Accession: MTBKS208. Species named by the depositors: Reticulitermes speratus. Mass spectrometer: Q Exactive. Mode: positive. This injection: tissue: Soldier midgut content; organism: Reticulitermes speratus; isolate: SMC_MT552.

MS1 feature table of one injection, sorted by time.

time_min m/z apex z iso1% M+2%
46.90 822.7556 1.7e6 1 54 18
46.90 843.6847 5.4e5 1 57 21
46.90 827.7111 1.8e5 1 65 -
46.93 945.7317 1.4e5 1 51 -
46.96 848.7713 8.5e6 1 55 18
46.96 869.7003 2.1e6 1 62 23
46.96 853.7261 7.2e5 1 56 20
46.96 924.8026 3.6e5 1 58 -
47.13 874.7870 5.3e6 1 61 20
47.13 895.7163 1.3e6 1 65 24
47.13 879.7421 4.9e5 1 55 17
47.16 900.8028 1.0e7 1 62 20
47.16 921.7318 2.5e6 1 63 26
47.16 905.7575 8.4e5 1 57 18
47.19 836.7711 6.9e5 1 56 17
47.19 857.7009 1.6e5 1 58 27
47.22 862.7870 2.8e6 1 63 19
47.22 883.7162 8.1e5 1 54 20
47.22 867.7423 2.5e5 1 68 15
47.44 888.8026 6.2e5 1 59 21
47.44 909.7318 2.0e5 1 61 -
47.79 871.7168 5.2e5 1 61 28
47.79 855.7421 2.2e5 1 43 -
47.79 824.7713 2.1e5 1 59 -
47.82 897.7320 3.8e6 1 60 23
47.82 850.7869 2.9e6 1 59 16
47.82 881.7576 1.5e6 1 57 21
47.85 902.8183 3.1e7 1 62 21
47.85 876.8029 3.1e7 1 61 19
47.85 923.7472 3.7e6 1 62 29
47.85 907.7730 1.6e6 1 61 19
47.85 329.0050 2.9e5 - - -
47.85 577.5196 2.0e5 - - -
47.85 603.5352 1.7e5 - - -
47.95 928.8339 1.9e5 1 66 -
48.05 864.8024 4.5e5 1 59 17
48.08 890.8184 1.1e6 1 61 20
48.08 911.7476 2.9e5 1 67 27
48.24 916.8342 1.5e5 1 66 -
48.63 904.8341 7.8e6 1 62 21
48.63 878.8184 2.6e6 1 60 20
48.63 925.7632 1.6e6 1 66 24
48.63 909.7890 5.5e5 1 59 20
48.63 899.7479 5.4e5 1 56 23
48.63 883.7735 2.0e5 1 66 14
48.75 930.8496 2.9e5 1 60 -
48.83 892.8339 1.5e5 1 70 22
49.35 927.7791 1.9e5 1 70 28
49.38 906.8497 7.6e5 1 68 21
49.38 932.8655 1.7e5 1 64 22
57.16 362.9909 2.2e5 1 14 -
58.17 360.9902 1.9e5 - - -
58.35 573.9005 2.9e6 1 21 6
58.38 379.0136 9.1e5 1 15 -
58.38 571.9053 5.4e5 1 22 -
58.38 393.0656 3.3e5 - - -
58.38 220.0393 2.1e5 - - -
58.62 415.1758 1.7e5 - - -
58.69 340.0634 1.6e5 - - -
58.72 261.0658 3.4e5 1 10 -
58.76 530.8697 3.1e5 - - -
58.76 633.9581 3.0e5 1 26 -
58.79 513.8430 6.6e5 - - -
58.79 269.2111 1.4e5 - - -
58.83 275.1178 4.2e5 1 14 -
58.87 414.1731 8.1e5 - - -
58.92 354.1153 2.3e5 - - -
58.95 419.3156 3.2e5 1 27 -
59.10 597.8044 1.9e5 - - -
59.10 531.8534 1.4e5 - - -
59.14 280.0967 5.2e5 - - -
59.18 294.1487 4.4e5 1 17 -
59.29 262.0502 2.8e5 - - -
59.36 554.8694 1.6e5 - - -
59.41 372.1261 1.7e5 - - -
59.48 243.0193 1.7e5 - - -
